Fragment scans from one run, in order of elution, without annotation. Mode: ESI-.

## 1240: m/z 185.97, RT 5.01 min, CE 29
90.03 : 7
90.91 : 15
91.87 : 18
92.96 : 18
93.85 : 3
102.62 : 3
103.83 : 5
109.07 : 4
110.21 : 4
114.08 : 3
115.91 : 13
116.81 : 9
121.12 : 6
121.82 : 17
122.88 : 9
123.91 : 27
124.89 : 16
135.02 : 9
135.85 : 3
139.89 : 5
140.84 : 12
141.84 : 5
145.94 : 13
146.86 : 47
147.95 : 39
149.00 : 11
153.04 : 4
153.96 : 8
155.02 : 12
155.97 : 5
158.62 : 3
165.78 : 46
166.85 : 100
167.87 : 42
168.81 : 4
186.06 : 11

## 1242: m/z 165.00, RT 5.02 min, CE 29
59.77 : 4
60.66 : 9
73.69 : 28
74.73 : 21
75.91 : 5
83.78 : 9
84.90 : 6
86.01 : 4
86.83 : 11
90.97 : 6
92.68 : 32
99.89 : 9
100.85 : 29
101.75 : 32
102.86 : 8
104.76 : 4
105.73 : 4
114.90 : 7
118.02 : 7
118.88 : 6
120.07 : 7
120.86 : 33
121.89 : 4
131.92 : 12
132.93 : 44
133.96 : 11
135.01 : 6
136.03 : 31
136.93 : 100
145.19 : 5
145.84 : 7
146.94 : 64
147.96 : 11
148.91 : 77
149.89 : 11
164.98 : 35

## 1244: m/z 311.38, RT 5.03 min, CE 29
114.95 : 3
138.95 : 2
154.98 : 7
156.01 : 3
170.99 : 74
172.11 : 8
183.11 : 5
184.98 : 8
194.30 : 3
195.05 : 7
200.97 : 42
201.98 : 5
211.23 : 3
213.15 : 5
249.18 : 3
264.16 : 2
266.07 : 3
267.31 : 4
269.14 : 3
275.29 : 32
276.27 : 4
292.14 : 44
293.18 : 100
294.19 : 17

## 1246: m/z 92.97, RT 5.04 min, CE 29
58.91 : 1
73.90 : 1
92.75 : 100

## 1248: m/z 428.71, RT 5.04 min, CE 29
153.59 : 7
204.16 : 5
205.93 : 6
210.21 : 10
247.09 : 38
248.20 : 51
255.61 : 4
267.63 : 6
285.38 : 6
287.22 : 4
291.17 : 100
292.12 : 54
293.13 : 14
303.36 : 5
313.32 : 5
333.01 : 4
339.36 : 6
348.20 : 10
354.40 : 8
355.12 : 5
357.22 : 11
365.46 : 5
371.23 : 8
375.21 : 6
381.66 : 7
384.51 : 63
385.36 : 64
393.49 : 10
397.26 : 5
407.41 : 5
408.07 : 7
409.25 : 21
410.24 : 5
411.37 : 33
414.06 : 4
428.37 : 20

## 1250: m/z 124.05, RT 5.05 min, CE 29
59.71 : 15
61.74 : 48
79.53 : 48
80.89 : 5
90.72 : 21
96.31 : 6
96.97 : 1
104.14 : 4
104.85 : 17
106.90 : 2
123.82 : 100

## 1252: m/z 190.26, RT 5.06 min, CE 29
127.07 : 1
128.91 : 1
144.94 : 1
146.06 : 1
146.89 : 1
160.89 : 1
162.86 : 1
170.07 : 1
171.10 : 1
172.18 : 1
173.14 : 1
175.95 : 2
190.13 : 100

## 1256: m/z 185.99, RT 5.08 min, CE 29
88.85 : 3
89.93 : 6
90.94 : 22
91.79 : 28
92.93 : 24
93.88 : 6
102.73 : 5
103.83 : 4
110.65 : 4
111.76 : 3
114.72 : 3
115.96 : 14
116.92 : 8
121.81 : 15
122.71 : 14
123.85 : 26
124.88 : 28
125.78 : 3
134.12 : 3
134.99 : 6
135.92 : 7
140.98 : 16
141.87 : 4
145.78 : 13
146.96 : 36
147.89 : 43
148.87 : 13
152.91 : 7
153.88 : 6
155.02 : 6
155.95 : 3
165.15 : 12
165.84 : 27
166.97 : 100
167.87 : 40
186.03 : 9

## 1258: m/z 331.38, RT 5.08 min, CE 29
313.27 : 100
314.31 : 22
331.35 : 24

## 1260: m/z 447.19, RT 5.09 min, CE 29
148.94 : 9
152.89 : 1
158.82 : 4
178.93 : 3
241.07 : 2
267.13 : 1
313.31 : 1
314.34 : 1
347.10 : 11
348.26 : 2
367.22 : 1
368.27 : 1
416.60 : 2
417.27 : 20
418.31 : 5
431.21 : 1
432.16 : 4
433.32 : 1
447.14 : 100

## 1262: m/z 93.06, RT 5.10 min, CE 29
70.88 : 1
92.82 : 100

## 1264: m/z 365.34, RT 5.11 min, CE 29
347.23 : 100
348.29 : 19

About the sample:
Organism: Nicotiana tabacum
Sample: strain: White Burley; material: leaf; method: LC-MS negative ion mode, Thermo LTQ
Title: M-CMV infected Nicotiana tabacum
